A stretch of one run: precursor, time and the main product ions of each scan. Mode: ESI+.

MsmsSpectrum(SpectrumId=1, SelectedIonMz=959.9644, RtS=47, ions=[(959.9667, 999), (957.9876, 169), (581.9293, 49), (615.7498, 49), (912.6091, 34), (955.0293, 17)])

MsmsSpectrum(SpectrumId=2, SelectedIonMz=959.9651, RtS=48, ions=[(959.9665, 999), (957.9832, 275), (688.3491, 98), (577.6992, 94), (814.6541, 78), (823.2969, 70), (746.7082, 69), (768.1722, 61), (813.4866, 61), (447.9213, 59), (789.9777, 55), (677.9681, 52), (902.6025, 50), (398.8569, 47)])

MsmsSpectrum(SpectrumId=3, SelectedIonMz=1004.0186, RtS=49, ions=[(943.9927, 999), (944.9734, 280), (946.0031, 171), (688.7943, 135), (733.6786, 112), (727.3226, 95), (528.8683, 80), (545.9310, 71), (789.9885, 71), (657.9700, 70), (811.8829, 70), (839.5420, 69), (768.6429, 49), (84.9312, 45)])

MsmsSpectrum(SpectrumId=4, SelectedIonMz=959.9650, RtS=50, ions=[(959.9636, 999), (957.9947, 352), (674.7510, 104), (677.9730, 103), (656.3323, 75), (902.0040, 69), (806.2670, 62), (732.7356, 49), (490.9292, 42), (712.3273, 31), (946.6892, 28), (819.8467, 14)])

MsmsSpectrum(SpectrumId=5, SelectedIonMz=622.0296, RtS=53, ions=[(622.0258, 999), (289.9446, 113), (475.9976, 56), (540.0097, 49), (455.9792, 44), (413.9762, 44), (541.2120, 42), (526.8245, 41), (290.9278, 39), (209.9727, 38), (567.2032, 38), (168.9712, 37), (393.2872, 36), (372.9666, 36)])

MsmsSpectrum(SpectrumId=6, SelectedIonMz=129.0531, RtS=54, ions=[(129.0541, 999), (111.0836, 102)])

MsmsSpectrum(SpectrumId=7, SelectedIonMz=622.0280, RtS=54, ions=[(622.0317, 999), (393.9680, 106), (540.0161, 92), (558.0148, 75), (290.9308, 74), (359.2454, 71), (476.0082, 69), (445.3079, 68), (245.9367, 67), (212.9198, 66), (312.0154, 64), (391.9673, 64), (343.8101, 63), (373.9586, 63)])

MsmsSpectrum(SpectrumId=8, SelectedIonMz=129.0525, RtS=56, ions=[(129.0528, 999), (92.9412, 69), (83.0512, 19)])

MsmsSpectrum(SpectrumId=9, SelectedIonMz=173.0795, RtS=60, ions=[(173.0798, 999), (132.0016, 146), (111.0780, 115), (93.0684, 82)])

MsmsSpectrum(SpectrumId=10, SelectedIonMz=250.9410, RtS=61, ions=[(234.9531, 999), (250.9378, 354), (199.9979, 126), (204.0693, 121), (235.1277, 111), (191.9445, 109), (136.0741, 106), (99.1176, 100), (216.9425, 100), (236.9788, 100), (209.9527, 99), (192.0245, 84), (142.0834, 76), (221.1166, 61)])

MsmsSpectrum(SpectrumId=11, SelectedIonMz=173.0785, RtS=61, ions=[(173.0785, 999), (154.9615, 176), (156.1205, 169), (163.9657, 163), (155.0712, 145), (121.0261, 130), (131.9329, 102), (112.0836, 94)])

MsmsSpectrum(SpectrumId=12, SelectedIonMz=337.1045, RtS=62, ions=[(337.1059, 999), (99.0851, 163), (324.8980, 162), (155.0693, 153), (317.2233, 120), (309.9106, 112), (335.2338, 102), (254.8841, 99), (311.1816, 90), (335.1181, 82), (252.9429, 77), (320.2922, 74)])

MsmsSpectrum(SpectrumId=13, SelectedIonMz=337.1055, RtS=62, ions=[(337.1079, 999), (281.8856, 180), (101.0605, 141), (219.0955, 118), (331.2133, 108), (335.2037, 98), (235.0919, 97), (251.0433, 95), (277.2300, 81), (277.2058, 78), (309.2267, 26), (314.8991, 23), (95.0830, 22)])

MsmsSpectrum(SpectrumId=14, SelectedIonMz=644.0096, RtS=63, ions=[(644.0123, 999), (454.9430, 136), (571.8755, 100), (339.2821, 88), (474.8149, 63), (382.8223, 59), (368.8327, 58), (337.0930, 45), (406.8452, 44), (466.6972, 25), (467.2130, 23), (528.5478, 16), (552.9026, 16)])

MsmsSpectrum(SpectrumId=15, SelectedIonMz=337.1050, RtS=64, ions=[(337.1052, 999), (277.2096, 168), (335.1017, 130), (164.9224, 96), (323.2633, 92), (315.6896, 84), (335.0590, 81), (335.2002, 81), (161.1130, 77), (159.9100, 45)])

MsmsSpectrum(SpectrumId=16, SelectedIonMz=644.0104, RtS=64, ions=[(644.0156, 999), (507.5448, 162), (560.4552, 145), (624.7809, 132), (534.7731, 126), (383.1414, 122), (512.7202, 122), (585.7440, 58), (512.2949, 28), (557.8029, 25)])

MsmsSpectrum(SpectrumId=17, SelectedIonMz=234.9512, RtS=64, ions=[(234.9504, 999), (216.9376, 406), (97.1009, 374), (218.0322, 316), (128.0565, 309), (219.0983, 262), (219.0161, 248), (199.9300, 241), (217.1191, 205)])

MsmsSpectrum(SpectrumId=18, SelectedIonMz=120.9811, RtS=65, ions=[(84.9589, 999), (120.9825, 975), (88.0235, 413), (102.9695, 175)])

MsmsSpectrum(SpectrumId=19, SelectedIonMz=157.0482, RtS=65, ions=[(157.0458, 999), (102.0906, 582), (102.9740, 410), (142.9865, 310), (106.9648, 276), (138.0876, 263), (105.0338, 250), (133.9721, 116), (134.0927, 60)])

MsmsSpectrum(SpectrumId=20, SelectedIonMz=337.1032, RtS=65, ions=[(337.1005, 999), (89.0578, 208), (209.0692, 192), (307.1516, 173), (300.2788, 165), (151.0943, 138), (248.1778, 138), (320.2903, 138), (292.0522, 132), (318.9286, 132), (266.9347, 114), (277.2208, 111), (297.8780, 111), (319.1537, 103)])

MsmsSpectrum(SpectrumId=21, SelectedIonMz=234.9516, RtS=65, ions=[(234.9536, 999), (178.0746, 166), (198.9276, 118), (157.9721, 112), (207.0401, 112), (233.1228, 112), (219.0180, 109), (190.9067, 98), (174.9867, 62)])

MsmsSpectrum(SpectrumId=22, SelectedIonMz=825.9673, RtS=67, ions=[(825.9637, 999), (469.9215, 199), (823.9877, 134), (724.2375, 102), (259.9004, 97), (747.0440, 88), (785.9299, 86), (488.8013, 81), (693.9570, 80), (588.3370, 78), (757.6983, 76), (580.9404, 75), (337.9001, 74), (319.9283, 71)])

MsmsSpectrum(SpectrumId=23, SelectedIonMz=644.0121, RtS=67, ions=[(644.0103, 999), (605.7716, 362), (616.8254, 315), (141.0649, 280), (386.9332, 280), (357.2309, 272), (286.8074, 228), (350.8729, 207), (387.2225, 196), (405.2544, 187), (576.7642, 175), (562.8366, 164), (464.8690, 155), (329.2168, 134)])

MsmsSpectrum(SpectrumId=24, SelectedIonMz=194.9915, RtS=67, ions=[(194.9946, 999), (158.9699, 292), (174.9910, 211), (175.9707, 205), (176.9828, 174), (160.9887, 162), (175.9912, 130)])

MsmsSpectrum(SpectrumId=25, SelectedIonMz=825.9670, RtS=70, ions=[(825.9689, 999), (469.9112, 201), (693.9523, 149), (173.0619, 135), (728.8315, 129), (540.9346, 122), (263.9032, 108), (372.9342, 95), (471.9245, 90), (698.8264, 84), (307.9810, 81), (278.8564, 80), (582.9383, 78), (581.9274, 75)])

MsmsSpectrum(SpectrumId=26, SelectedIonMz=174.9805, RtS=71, ions=[(174.9806, 999), (120.9499, 277), (157.9728, 267), (131.0086, 216), (171.0112, 198), (98.9848, 69)])

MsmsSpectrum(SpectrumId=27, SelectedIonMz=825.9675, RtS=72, ions=[(825.9694, 999), (293.8888, 93), (263.9421, 90), (295.1996, 88), (627.9491, 86), (581.9136, 81), (282.9980, 80), (447.9293, 76), (437.9259, 72), (783.9094, 72), (357.9149, 70), (561.9337, 67), (263.9032, 65), (823.5176, 65)])

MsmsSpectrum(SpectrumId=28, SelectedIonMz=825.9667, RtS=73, ions=[(825.9724, 999), (355.9111, 133), (357.9047, 127), (308.2242, 108), (777.8184, 104), (583.9322, 80), (692.6422, 80), (674.9828, 78), (673.9284, 69), (675.9173, 69), (719.7173, 69), (467.9368, 68), (584.9001, 67), (629.7110, 57)])

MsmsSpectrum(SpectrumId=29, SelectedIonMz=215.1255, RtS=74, ions=[(174.9711, 999), (197.9841, 779), (192.9788, 753), (196.9447, 745), (178.9304, 627), (97.0650, 533), (181.0048, 296)])

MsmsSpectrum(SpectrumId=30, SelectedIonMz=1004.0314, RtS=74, ions=[(943.9932, 999), (945.0038, 162), (945.9813, 112), (129.0798, 70), (453.9622, 67), (859.1773, 67), (527.9461, 61), (943.9214, 61), (685.7443, 60), (82.0851, 56), (777.0872, 51), (856.2397, 48), (706.7462, 46), (940.0814, 45)])

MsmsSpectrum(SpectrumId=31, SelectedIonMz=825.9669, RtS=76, ions=[(825.9597, 999), (273.9170, 76), (261.9156, 69), (359.8951, 69), (447.9046, 68), (542.8393, 68), (129.0554, 67), (512.8577, 63), (582.9180, 59), (335.9263, 58), (377.9148, 57), (700.2411, 56), (746.7639, 56), (358.8898, 53)])

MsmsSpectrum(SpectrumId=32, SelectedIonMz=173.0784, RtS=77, ions=[(173.0821, 999), (143.9983, 357), (148.0520, 322), (117.0579, 320), (88.0166, 297), (156.1121, 225), (128.1100, 210), (109.0989, 196), (131.9971, 164)])

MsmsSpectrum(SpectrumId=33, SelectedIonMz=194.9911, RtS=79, ions=[(194.9929, 999), (176.9839, 626), (177.9819, 196), (163.0396, 142), (133.0866, 141), (176.1040, 114), (177.0909, 113), (133.9800, 111), (175.9741, 109), (116.9711, 101), (179.0952, 100), (101.0577, 86), (177.1128, 77), (175.9921, 74)])

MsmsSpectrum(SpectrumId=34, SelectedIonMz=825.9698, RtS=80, ions=[(825.9602, 999), (581.9264, 155), (508.7977, 132), (176.1491, 126), (447.9170, 118), (359.9051, 116), (743.0385, 114), (429.9210, 110), (491.7625, 110), (822.0188, 94), (703.6885, 90), (263.9041, 86), (474.8496, 86), (693.9962, 81)])

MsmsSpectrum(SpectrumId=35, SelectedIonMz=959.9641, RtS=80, ions=[(959.9717, 999), (957.9965, 333), (586.8676, 93), (941.9717, 85), (668.5249, 80), (920.9918, 78), (872.0237, 76), (565.9698, 74), (842.6664, 72), (608.7596, 66), (944.9971, 64), (789.9879, 60), (800.6431, 60), (886.0429, 55)])

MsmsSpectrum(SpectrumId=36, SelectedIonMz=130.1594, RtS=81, ions=[(130.1600, 999), (85.9017, 60)])

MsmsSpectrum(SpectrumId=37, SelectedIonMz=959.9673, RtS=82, ions=[(959.9601, 999), (957.9844, 249), (317.9238, 128), (603.6992, 87), (664.7599, 76), (826.0220, 75), (950.2062, 72), (957.8615, 72), (453.9439, 71), (787.6740, 69), (852.6464, 67), (958.0782, 67), (494.9311, 61), (713.9820, 52)])

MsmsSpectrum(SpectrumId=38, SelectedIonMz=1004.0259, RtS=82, ions=[(943.9865, 999), (84.0813, 169), (944.9774, 143), (319.9307, 119), (826.6569, 105), (944.0870, 102), (677.9630, 93), (814.6567, 86), (818.1724, 79), (943.8428, 78), (807.7476, 71), (938.9744, 68), (790.9667, 67), (658.8282, 66)])

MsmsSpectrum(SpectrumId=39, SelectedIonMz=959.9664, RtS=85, ions=[(959.9688, 999), (957.9888, 211), (374.8764, 97), (901.9981, 57), (910.0150, 53), (956.3323, 46), (684.1605, 43), (785.7509, 17)])

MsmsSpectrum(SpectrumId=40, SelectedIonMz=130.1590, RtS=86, ions=[(130.1597, 999), (130.0705, 121), (129.0552, 118)])

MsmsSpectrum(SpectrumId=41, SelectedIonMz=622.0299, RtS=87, ions=[(622.0309, 999), (540.0104, 122), (245.9348, 40), (423.1946, 39), (395.9724, 38), (195.9608, 35), (393.9760, 34), (415.9576, 34), (468.8480, 34), (477.9971, 33), (443.9211, 31), (203.9901, 31), (229.9261, 30), (309.9504, 26)])

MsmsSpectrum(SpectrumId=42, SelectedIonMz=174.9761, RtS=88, ions=[(174.9733, 999), (114.9915, 163), (157.0918, 129), (146.9949, 127)])

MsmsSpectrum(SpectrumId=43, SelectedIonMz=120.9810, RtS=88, ions=[(84.9599, 999), (120.9816, 396), (102.9719, 289), (102.9560, 120)])

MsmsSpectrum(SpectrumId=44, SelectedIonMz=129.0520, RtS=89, ions=[(129.0538, 999), (127.0156, 592)])

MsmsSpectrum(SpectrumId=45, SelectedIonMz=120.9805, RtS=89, ions=[(84.9590, 999), (102.9690, 424), (120.9799, 394), (110.9036, 57), (103.0234, 39)])

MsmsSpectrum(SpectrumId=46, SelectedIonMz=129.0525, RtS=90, ions=[(129.0531, 999), (127.0103, 232), (102.0894, 156)])

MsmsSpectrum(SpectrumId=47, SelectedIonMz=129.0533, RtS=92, ions=[(129.0559, 999), (115.5038, 384)])

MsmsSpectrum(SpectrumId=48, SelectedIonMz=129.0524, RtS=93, ions=[(129.0514, 999), (111.0440, 84)])

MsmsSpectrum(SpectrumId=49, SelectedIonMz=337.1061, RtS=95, ions=[(337.1057, 999), (321.2078, 179), (266.9549, 153), (189.1700, 150), (310.8688, 148), (101.0599, 124), (276.8679, 117), (333.2719, 100), (275.9226, 99), (296.2651, 82), (288.9345, 80), (319.1997, 78), (332.9597, 73), (236.8697, 63)])

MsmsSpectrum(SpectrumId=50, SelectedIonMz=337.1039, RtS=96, ions=[(337.1042, 999), (335.2329, 188), (316.8840, 148), (159.1135, 141), (260.0684, 124), (297.2442, 103), (302.8814, 97), (313.9124, 97), (224.0310, 91), (270.9125, 91), (240.9419, 79), (290.8871, 76), (308.9105, 64), (317.1730, 64)])

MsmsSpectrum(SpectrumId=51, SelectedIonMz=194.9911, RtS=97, ions=[(176.9805, 999), (194.9933, 574), (163.0661, 324), (177.0378, 230), (177.0101, 203), (179.0910, 196), (180.9616, 189), (158.9721, 166)])

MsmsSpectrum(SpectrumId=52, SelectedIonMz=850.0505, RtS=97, ions=[(808.0045, 999), (850.0406, 478), (543.9603, 380), (523.2830, 341), (668.0510, 299), (848.0551, 264), (718.7507, 240), (545.9286, 204), (693.8531, 190), (677.0295, 188), (352.8797, 180), (523.9502, 180), (705.7713, 180), (431.9512, 159)])

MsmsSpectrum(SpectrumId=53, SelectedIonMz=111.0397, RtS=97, ions=[(87.0033, 999), (74.9818, 419)])

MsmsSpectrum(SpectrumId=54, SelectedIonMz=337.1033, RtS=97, ions=[(337.1068, 999), (308.9088, 197), (191.9742, 138), (335.1570, 138), (329.8998, 103), (275.8913, 95), (320.9575, 94), (303.9292, 84), (319.3683, 80), (282.0067, 77), (311.0360, 68), (235.1669, 58), (318.8992, 54), (258.9461, 46)])

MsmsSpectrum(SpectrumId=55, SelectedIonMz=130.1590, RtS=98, ions=[(130.1600, 999), (129.0573, 116), (130.3287, 21)])

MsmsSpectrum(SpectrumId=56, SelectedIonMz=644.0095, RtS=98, ions=[(644.0129, 999), (514.8412, 154), (549.7734, 129), (111.1146, 122), (642.1323, 116), (448.8508, 108), (257.1506, 106), (458.8323, 105), (615.1677, 105), (459.7888, 84), (452.8266, 74), (438.1454, 73), (599.9444, 71), (324.2223, 48)])

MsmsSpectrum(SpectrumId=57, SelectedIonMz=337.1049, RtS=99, ions=[(337.1068, 999), (286.0786, 385), (257.2220, 252), (280.8838, 244), (101.0636, 241), (324.7823, 221), (290.9748, 198), (259.1222, 193), (335.2213, 187), (329.1974, 167), (151.0946, 157), (312.2207, 146), (277.2016, 144), (315.0708, 144)])

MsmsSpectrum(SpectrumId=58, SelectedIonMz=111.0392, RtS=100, ions=[(97.0290, 999), (79.0189, 588), (91.0527, 294), (87.0021, 118)])

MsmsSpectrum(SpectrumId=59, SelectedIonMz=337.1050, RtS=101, ions=[(337.1080, 999), (294.9249, 146), (83.0329, 104), (293.8671, 96), (242.9449, 94), (308.8556, 83), (251.0453, 82), (270.9108, 69), (281.9149, 55), (254.8705, 40)])

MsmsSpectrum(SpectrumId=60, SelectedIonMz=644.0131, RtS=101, ions=[(644.0098, 999), (417.8396, 228), (516.6117, 187), (351.8354, 163), (352.8560, 163), (332.2115, 161), (579.7804, 159), (560.7844, 147), (454.8203, 139), (486.8535, 139), (303.8402, 133), (607.4888, 131), (521.6116, 129), (448.7802, 99)])

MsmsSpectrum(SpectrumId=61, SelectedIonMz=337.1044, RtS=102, ions=[(337.1060, 999), (302.9223, 191), (335.1362, 133), (335.1691, 117), (333.1581, 107), (234.9452, 106), (193.1960, 101), (233.1790, 101), (335.2155, 80), (321.2549, 61)])

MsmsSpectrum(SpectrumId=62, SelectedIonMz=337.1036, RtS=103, ions=[(337.1068, 999), (151.0959, 147), (286.0357, 121), (187.0957, 105), (269.0127, 101), (314.1467, 97), (303.1961, 91), (131.0831, 83), (296.9267, 79), (278.1831, 78), (308.9030, 73), (101.0766, 70), (326.9259, 56), (335.2404, 55)])

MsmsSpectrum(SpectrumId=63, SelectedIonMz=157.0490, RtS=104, ions=[(157.0471, 999), (95.9695, 154), (143.4801, 45)])

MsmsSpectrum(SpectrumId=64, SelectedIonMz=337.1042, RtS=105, ions=[(337.1069, 999), (316.1515, 232), (312.9308, 186), (151.0988, 179), (325.9566, 146), (193.1907, 145), (279.1537, 124), (174.0638, 122), (203.1297, 120), (169.0611, 116), (329.0401, 116), (274.8752, 101), (319.2047, 91), (151.1424, 34)])

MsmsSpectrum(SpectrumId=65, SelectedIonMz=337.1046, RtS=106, ions=[(337.1067, 999), (308.9047, 139), (300.8937, 69), (303.1472, 58), (335.2490, 52), (277.2127, 51), (180.1388, 49), (335.2686, 49), (151.0949, 47), (326.9179, 43), (316.3189, 28)])

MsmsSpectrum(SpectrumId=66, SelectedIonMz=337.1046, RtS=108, ions=[(337.1078, 999), (331.2214, 120), (277.0004, 115), (227.0623, 97), (308.1658, 89), (257.2496, 87), (293.1935, 87), (224.0224, 86), (224.9356, 82), (281.2267, 80), (254.8902, 64), (335.2675, 55), (302.8480, 52), (334.8043, 52)])

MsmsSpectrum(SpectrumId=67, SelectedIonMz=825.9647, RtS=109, ions=[(825.9617, 999), (319.9314, 145), (469.9122, 141), (583.9323, 105), (693.9294, 93), (598.7345, 90), (695.9553, 87), (581.9459, 85), (693.9689, 83), (607.7648, 82), (335.9216, 77), (449.9130, 77), (466.9691, 73), (339.8973, 72)])

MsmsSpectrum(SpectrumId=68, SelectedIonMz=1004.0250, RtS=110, ions=[(944.0012, 999), (944.9937, 218), (746.6951, 156), (86.0810, 136), (84.0739, 131), (898.9951, 119), (691.8593, 102), (691.7440, 94), (944.1223, 94), (945.9850, 84), (921.6508, 73), (956.9504, 60), (922.0134, 59), (944.3931, 57)])

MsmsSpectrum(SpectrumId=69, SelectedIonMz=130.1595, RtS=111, ions=[(130.1585, 999), (116.9309, 58)])

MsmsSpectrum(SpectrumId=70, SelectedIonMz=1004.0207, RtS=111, ions=[(943.9919, 999), (944.9990, 250), (504.6895, 134), (733.7339, 94), (83.0219, 91), (325.3297, 76), (698.8090, 72), (963.7621, 61), (650.7293, 59), (915.6707, 59), (565.9612, 58), (673.8560, 57), (922.0337, 54), (949.4070, 53)])

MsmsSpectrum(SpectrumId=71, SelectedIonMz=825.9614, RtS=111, ions=[(825.9648, 999), (561.9207, 124), (520.8074, 108), (604.9028, 105), (266.8847, 102), (712.9268, 95), (299.9264, 92), (823.0729, 90), (315.9015, 88), (715.3830, 88), (716.7603, 88), (247.8855, 85), (753.9048, 83), (580.7794, 82)])

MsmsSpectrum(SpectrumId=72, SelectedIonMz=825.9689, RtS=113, ions=[(825.9666, 999), (357.9107, 200), (263.9010, 183), (615.7779, 156), (584.9216, 117), (581.9230, 108), (285.9538, 104), (822.0057, 103), (288.8796, 89), (353.9137, 89), (696.7637, 89), (505.0771, 86), (520.6942, 86), (553.8079, 86)])

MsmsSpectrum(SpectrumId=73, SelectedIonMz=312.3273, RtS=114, ions=[(113.1311, 999), (99.1237, 886), (120.0817, 488), (263.0788, 437), (215.0109, 375), (169.1917, 286), (265.9623, 275), (306.9358, 240), (276.9109, 224), (272.0074, 221), (265.9230, 194), (230.9276, 182), (271.9246, 159), (295.2581, 132)])

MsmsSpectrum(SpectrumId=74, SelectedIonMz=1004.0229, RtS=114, ions=[(943.9850, 999), (921.9929, 260), (84.0848, 230), (707.1700, 190), (794.8771, 189), (631.3032, 138), (312.3541, 129), (545.9606, 118), (709.6202, 111), (749.1732, 111), (321.9296, 108), (84.9120, 103), (84.9630, 96), (944.9847, 93)])

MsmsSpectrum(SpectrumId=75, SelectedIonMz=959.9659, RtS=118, ions=[(959.9667, 999), (958.0029, 106), (842.1757, 87), (825.6516, 66), (940.9777, 65), (283.1527, 57), (816.6714, 50), (352.9103, 45), (825.0659, 41), (584.2664, 39), (850.8200, 33), (947.1650, 33), (947.5614, 29), (638.7499, 29)])

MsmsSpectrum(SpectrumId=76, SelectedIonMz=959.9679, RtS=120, ions=[(959.9652, 999), (957.9988, 206), (745.1733, 93), (330.3976, 79), (578.7926, 73), (805.9751, 69), (506.7640, 66), (381.9466, 62), (836.1600, 59), (861.6681, 56), (826.0172, 54), (943.4890, 54), (789.9813, 52), (782.1329, 45)])

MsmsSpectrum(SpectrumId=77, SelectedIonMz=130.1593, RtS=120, ions=[(130.1589, 999), (88.0215, 100)])

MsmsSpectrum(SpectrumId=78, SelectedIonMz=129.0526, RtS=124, ions=[(129.0518, 999), (128.0735, 212), (129.1375, 202), (129.0951, 42)])

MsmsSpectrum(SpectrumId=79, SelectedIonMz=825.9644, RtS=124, ions=[(825.9672, 999), (559.9471, 98), (624.7379, 92), (487.0109, 89), (248.9170, 79), (449.9256, 79), (513.7161, 77), (594.7194, 77), (783.9195, 71), (428.8518, 70), (677.9796, 67), (711.9509, 62), (550.8731, 59), (469.9149, 55)])

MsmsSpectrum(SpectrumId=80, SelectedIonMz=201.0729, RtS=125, ions=[(201.0741, 999), (182.0550, 176), (194.9782, 143), (144.9843, 132), (174.9834, 130), (176.9776, 126), (162.0609, 117)])

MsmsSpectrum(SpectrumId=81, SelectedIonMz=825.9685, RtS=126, ions=[(825.9655, 999), (245.8967, 117), (262.8974, 114), (692.8116, 98), (693.9509, 98), (243.9087, 94), (792.5537, 91), (267.8906, 90), (557.2813, 88), (555.9781, 82), (252.9318, 80), (614.6780, 78), (731.0894, 78), (813.2206, 78)])

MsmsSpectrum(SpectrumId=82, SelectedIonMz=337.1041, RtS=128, ions=[(337.1075, 999), (101.0618, 156), (95.0851, 144), (290.9146, 134), (335.1054, 132), (241.1101, 99), (295.9247, 99), (192.8492, 92), (301.2542, 89), (109.1053, 87), (193.1528, 85), (319.2834, 85), (289.0057, 76), (335.1935, 64)])

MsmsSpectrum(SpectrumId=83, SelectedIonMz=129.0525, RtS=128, ions=[(129.0525, 999), (97.5321, 282)])

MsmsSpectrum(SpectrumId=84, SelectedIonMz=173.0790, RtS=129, ions=[(173.0799, 999), (156.9785, 188), (156.9599, 171), (92.9460, 61), (124.9727, 56)])

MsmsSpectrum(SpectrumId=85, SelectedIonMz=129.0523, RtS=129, ions=[(129.0500, 999), (110.9594, 395), (112.0757, 391)])

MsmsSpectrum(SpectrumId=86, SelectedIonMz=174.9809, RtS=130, ions=[(174.9841, 999), (106.9935, 165), (156.9616, 83)])

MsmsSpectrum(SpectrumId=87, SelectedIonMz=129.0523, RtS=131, ions=[(129.0523, 999), (74.9745, 218)])

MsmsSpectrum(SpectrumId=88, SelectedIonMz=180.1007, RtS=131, ions=[(139.9646, 999), (178.0845, 809), (164.0313, 759)])

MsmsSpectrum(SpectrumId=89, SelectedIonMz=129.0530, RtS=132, ions=[(129.0530, 999), (92.9393, 154), (112.0744, 97), (102.0914, 95)])

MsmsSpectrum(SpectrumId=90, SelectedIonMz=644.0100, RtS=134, ions=[(358.1371, 999), (500.9656, 892), (421.8753, 856), (542.7587, 749), (626.9990, 705), (628.7565, 669), (627.4199, 544), (485.3596, 500), (568.1520, 491), (409.1990, 464), (537.7759, 455), (401.2639, 428), (567.1074, 428), (463.9263, 348)])

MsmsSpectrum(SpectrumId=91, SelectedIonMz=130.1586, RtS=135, ions=[(130.1581, 999), (116.0028, 149)])

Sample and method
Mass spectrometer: maXis
Preparation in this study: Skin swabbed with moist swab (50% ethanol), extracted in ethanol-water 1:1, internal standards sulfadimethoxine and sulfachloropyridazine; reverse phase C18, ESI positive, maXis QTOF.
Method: C18 reverse phase, ESI positive, maXis
Run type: pooled QC
Study: Shiseido skin samples
